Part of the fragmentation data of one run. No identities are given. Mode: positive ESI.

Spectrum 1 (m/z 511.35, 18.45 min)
m/z: 263.08 281.08 299.18 339.12 357.08 415.25 433.24 451.23 493.27 495.86
int: 999 105 61 24 26 116 45 140 116 26

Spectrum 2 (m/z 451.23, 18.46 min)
m/z: 263.19 265.17 281.04 283.17 291.19 299.14 393.18 397.25 415.21 433.34
int: 463 182 157 219 207 145 127 147 684 999

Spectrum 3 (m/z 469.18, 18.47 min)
m/z: 263.04 265.25 299.11 357.06 380.99 395.14 411.22 433.27 437.37 451.15
int: 407 373 999 661 229 190 216 440 219 968

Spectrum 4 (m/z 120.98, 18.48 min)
m/z: 78.83 92.88 104.94 120.95
int: 130 999 370 561

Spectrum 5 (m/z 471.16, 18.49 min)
m/z: 211.08 263.21 265.11 371.28 389.31 399.30 417.36 435.27 452.83 453.44
int: 128 411 251 188 140 487 828 999 128 434

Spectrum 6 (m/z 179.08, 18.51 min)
m/z: 95.02 108.91 118.97 120.94 123.06 133.03 136.91 137.93 150.95 160.92
int: 49 36 57 113 53 62 999 123 105 565

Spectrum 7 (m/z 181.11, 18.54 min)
m/z: 109.01 120.97 122.89 124.88 135.06 137.06 138.93 139.89 152.93 162.97
int: 59 173 380 59 134 78 253 138 85 999

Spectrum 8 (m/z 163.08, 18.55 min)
m/z: 80.96 92.86 94.89 104.90 106.92 120.87 121.80 134.90 144.92 163.03
int: 46 72 39 351 339 759 206 416 999 74

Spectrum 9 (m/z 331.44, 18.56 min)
m/z: 268.26 269.25 270.27 313.21
int: 126 247 999 47

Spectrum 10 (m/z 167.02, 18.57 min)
m/z: 94.86 106.98 108.92 110.94 120.96 122.96 124.86 125.76 139.00 148.92
int: 72 287 214 147 273 506 227 148 345 999

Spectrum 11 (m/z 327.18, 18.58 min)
m/z: 227.12 233.00 266.17 269.02 282.24 283.21 290.93 309.09 317.77 327.18
int: 236 222 568 346 392 262 265 999 225 349

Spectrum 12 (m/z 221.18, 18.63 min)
m/z: 122.99 133.01 161.07 163.02 175.09 176.87 179.14 179.95 193.07 203.13
int: 202 152 330 397 473 259 315 142 372 999

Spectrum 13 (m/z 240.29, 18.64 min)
m/z: 80.82 82.90 94.90 108.98 182.98 198.06 198.97 212.08 222.07 240.20
int: 173 202 729 799 999 173 364 276 460 619

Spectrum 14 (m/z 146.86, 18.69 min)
m/z: 105.08 105.86 118.95 128.95 146.98
int: 172 999 442 50 120

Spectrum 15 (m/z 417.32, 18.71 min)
m/z: 211.12 245.12 263.17 265.27 271.24 289.21 303.20 371.22 381.34 399.22
int: 39 169 999 32 45 176 46 50 104 465

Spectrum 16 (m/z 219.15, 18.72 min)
m/z: 122.96 158.95 160.88 173.15 175.06 176.92 177.92 191.11 201.08 203.04
int: 71 64 115 92 64 220 73 60 292 999

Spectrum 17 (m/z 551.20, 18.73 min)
m/z: 235.16 263.09 361.05 389.13 417.23 435.22 491.32 497.27 515.20 533.25
int: 452 999 639 386 394 305 722 713 569 820

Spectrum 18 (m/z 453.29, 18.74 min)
m/z: 263.21 265.21 281.16 283.12 299.16 389.29 399.32 407.47 417.20 435.24
int: 255 118 555 115 350 98 153 94 570 999

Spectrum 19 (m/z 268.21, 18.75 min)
m/z: 80.90 94.87 108.98 110.97 123.01 136.91 211.05 226.90 250.08 268.33
int: 381 819 777 280 329 431 676 361 999 871

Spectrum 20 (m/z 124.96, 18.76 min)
m/z: 56.83 68.89 78.92 80.87 82.95 96.89 104.11 106.95 124.90
int: 23 48 72 84 115 769 30 999 230

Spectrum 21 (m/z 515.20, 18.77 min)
m/z: 235.10 237.18 245.11 263.17 361.17 389.13 399.29 417.17 435.15 497.13
int: 796 69 101 999 166 857 161 786 311 117

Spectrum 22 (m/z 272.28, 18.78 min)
m/z: 103.83 199.99 214.20 229.10 230.95 241.16 242.27 244.12 254.04 255.10
int: 999 51 39 45 190 145 49 57 161 142

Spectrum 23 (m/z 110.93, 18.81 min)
m/z: 54.86 68.86 82.82 90.15 92.88 99.21 110.83
int: 36 196 203 999 148 108 210

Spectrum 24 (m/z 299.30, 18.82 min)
m/z: 98.94 237.97 239.12 253.06 254.33 263.12 268.23 271.27 281.20 282.32
int: 156 96 148 98 243 127 863 104 999 333

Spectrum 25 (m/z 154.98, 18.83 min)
m/z: 84.76 94.92 96.84 108.87 110.89 112.98 113.82 126.88 136.94 154.96
int: 33 98 44 381 111 115 999 101 662 38

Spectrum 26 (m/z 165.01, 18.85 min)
m/z: 94.95 106.95 108.95 118.92 120.98 122.92 123.84 136.93 147.02 164.98
int: 205 311 315 210 171 999 103 586 727 72

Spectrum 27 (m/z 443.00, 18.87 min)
m/z: 237.24 255.15 283.15 311.28 313.14 319.04 368.32 406.99 425.32 442.88
int: 212 206 135 388 219 109 132 119 999 116

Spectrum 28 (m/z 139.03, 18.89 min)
m/z: 56.85 68.82 80.91 92.85 94.82 96.84 97.83 110.81 120.94 138.86
int: 22 21 40 123 164 555 211 230 999 189

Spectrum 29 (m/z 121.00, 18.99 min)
m/z: 78.86 92.88 102.76 104.92 120.96
int: 192 999 27 433 473

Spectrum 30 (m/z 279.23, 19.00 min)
m/z: 122.71 200.94 202.03 219.10 221.03 233.05 237.04 243.16 261.13 279.05
int: 90 999 95 80 205 74 57 59 418 507

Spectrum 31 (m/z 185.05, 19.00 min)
m/z: 120.91 124.91 138.94 143.82 148.99 156.95 157.99 167.03 169.98 184.94
int: 428 210 999 275 350 576 566 942 413 701

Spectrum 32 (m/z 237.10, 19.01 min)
m/z: 152.98 163.04 177.05 179.05 190.98 194.94 195.96 201.15 219.12 221.94
int: 141 128 328 550 292 208 624 257 999 134

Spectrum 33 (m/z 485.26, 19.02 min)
m/z: 281.05 295.06 299.06 313.22 331.15 417.29 435.22 449.29 453.22 467.11
int: 168 133 439 210 295 464 279 243 773 999

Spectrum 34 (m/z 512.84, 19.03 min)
m/z: 279.17 299.15 311.12 368.35 407.86 466.21 476.58 494.13 495.17 497.38
int: 414 286 379 268 408 356 262 999 527 267

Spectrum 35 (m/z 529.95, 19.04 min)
m/z: 263.14 299.19 327.16 397.38 458.05 493.97 495.14 511.44 512.24 513.09
int: 530 882 110 96 89 619 999 285 253 449

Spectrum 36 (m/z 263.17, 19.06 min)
m/z: 170.96 194.05 195.09 207.07 221.05 234.07 235.03 245.10 248.07 263.07
int: 178 141 126 153 465 246 545 777 999 169

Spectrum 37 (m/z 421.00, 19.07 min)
m/z: 275.00 277.20 291.26 333.27 361.26 363.07 364.29 385.27 402.50 403.25
int: 179 174 236 168 253 810 197 169 187 999

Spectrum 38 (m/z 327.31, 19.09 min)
m/z: 98.87 99.89 116.95 266.17 267.37 281.00 282.24 284.11 309.19 327.29
int: 735 63 72 189 82 89 999 148 267 122

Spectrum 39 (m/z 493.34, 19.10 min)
m/z: 339.27 433.33 435.20 447.37 449.38 451.24 457.25 465.42 475.23 493.31
int: 202 111 105 146 148 180 141 177 999 916

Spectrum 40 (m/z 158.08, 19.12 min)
m/z: 101.95 115.79 116.93 129.89 130.98 137.49 139.97 140.91 143.00 158.05
int: 252 26 42 485 124 31 36 48 68 999

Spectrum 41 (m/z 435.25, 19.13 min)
m/z: 263.07 265.12 271.24 281.09 289.21 307.12 381.34 389.15 399.24 417.22
int: 999 31 36 150 83 34 39 29 121 411

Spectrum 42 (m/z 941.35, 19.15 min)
m/z: 386.21 399.40 453.44 471.28 630.42 705.69 801.10 811.34 913.24 922.99
int: 423 747 452 300 625 462 999 568 399 526

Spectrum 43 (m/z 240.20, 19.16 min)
m/z: 80.86 82.82 94.93 108.97 181.79 183.02 199.04 212.07 221.98 240.18
int: 182 174 650 999 153 961 177 163 340 669

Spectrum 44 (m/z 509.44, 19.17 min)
m/z: 315.11 337.26 365.21 379.36 449.30 451.26 463.30 465.20 473.16 491.14
int: 134 266 224 272 483 141 448 361 418 999

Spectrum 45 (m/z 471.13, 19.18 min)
m/z: 207.08 253.11 263.31 281.10 341.17 410.37 417.29 425.17 429.91 453.12
int: 196 207 188 213 161 179 233 155 676 999

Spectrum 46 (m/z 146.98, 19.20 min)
m/z: 105.64 118.86 126.11 129.02 146.95
int: 999 711 25 64 124

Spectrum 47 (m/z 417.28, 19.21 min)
m/z: 245.18 261.20 263.13 271.25 289.18 303.09 343.12 371.21 381.30 399.23
int: 193 36 999 45 209 32 42 77 70 480

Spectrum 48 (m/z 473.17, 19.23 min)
m/z: 263.12 289.30 343.11 399.05 411.09 413.38 415.26 419.26 437.36 455.13
int: 999 128 115 136 120 146 181 365 134 635

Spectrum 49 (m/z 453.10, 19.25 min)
m/z: 170.95 209.15 247.16 263.12 265.15 289.21 399.27 407.40 417.18 435.22
int: 171 79 113 217 430 149 292 78 825 999

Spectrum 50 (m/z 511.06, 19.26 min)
m/z: 379.19 411.26 423.22 437.20 450.34 451.25 475.26 492.25 493.26 501.72
int: 277 311 245 292 444 473 288 491 999 512

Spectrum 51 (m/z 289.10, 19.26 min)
m/z: 197.09 231.00 245.03 247.11 259.26 260.04 261.10 271.13 274.11 289.24
int: 38 34 52 195 31 112 200 260 999 29

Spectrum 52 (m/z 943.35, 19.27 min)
m/z: 399.20 400.26 417.23 418.23 435.16 436.26 453.21 454.31 906.27 924.36
int: 503 459 937 916 706 532 886 999 360 837

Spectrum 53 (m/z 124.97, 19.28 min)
m/z: 68.79 78.84 80.84 82.94 96.88 104.16 106.96 124.97
int: 79 32 39 84 708 28 999 187

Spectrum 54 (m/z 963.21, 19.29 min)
m/z: 491.35 492.16 493.13 494.41 590.87 726.71 866.32 902.35 930.59 944.90
int: 999 349 309 391 312 336 463 303 385 643

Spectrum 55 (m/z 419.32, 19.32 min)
m/z: 245.24 246.01 247.10 263.11 264.19 265.06 290.07 291.25 373.33 401.19
int: 145 208 246 350 999 815 141 208 144 872

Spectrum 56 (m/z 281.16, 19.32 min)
m/z: 180.98 186.93 195.03 196.00 221.13 235.09 248.13 253.09 263.15 281.12
int: 119 133 79 429 92 117 169 161 999 73

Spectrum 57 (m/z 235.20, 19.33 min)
m/z: 175.09 177.03 178.99 189.13 193.02 193.99 207.04 217.11 219.98 234.94
int: 63 51 352 63 289 999 195 311 101 66

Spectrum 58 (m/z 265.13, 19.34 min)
m/z: 171.01 182.98 208.99 223.11 236.09 237.03 247.14 249.33 250.15 265.10
int: 412 424 501 453 332 555 999 199 970 210

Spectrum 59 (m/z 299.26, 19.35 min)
m/z: 145.05 171.03 185.02 238.07 253.21 254.30 263.14 268.24 281.06 282.30
int: 140 86 92 147 191 78 210 211 999 309

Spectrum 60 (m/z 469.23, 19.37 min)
m/z: 209.13 222.99 239.19 339.05 381.30 397.32 409.42 415.30 433.27 451.18
int: 36 29 31 25 25 131 49 237 430 999

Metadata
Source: Withania somnifera
Instrument: LTQ XL
Material: root extract
Project: Analysis of botanicals and botanical supplements by LC-MS/MS-based molecular networking: approaches for annotating plant metabolites and authentication
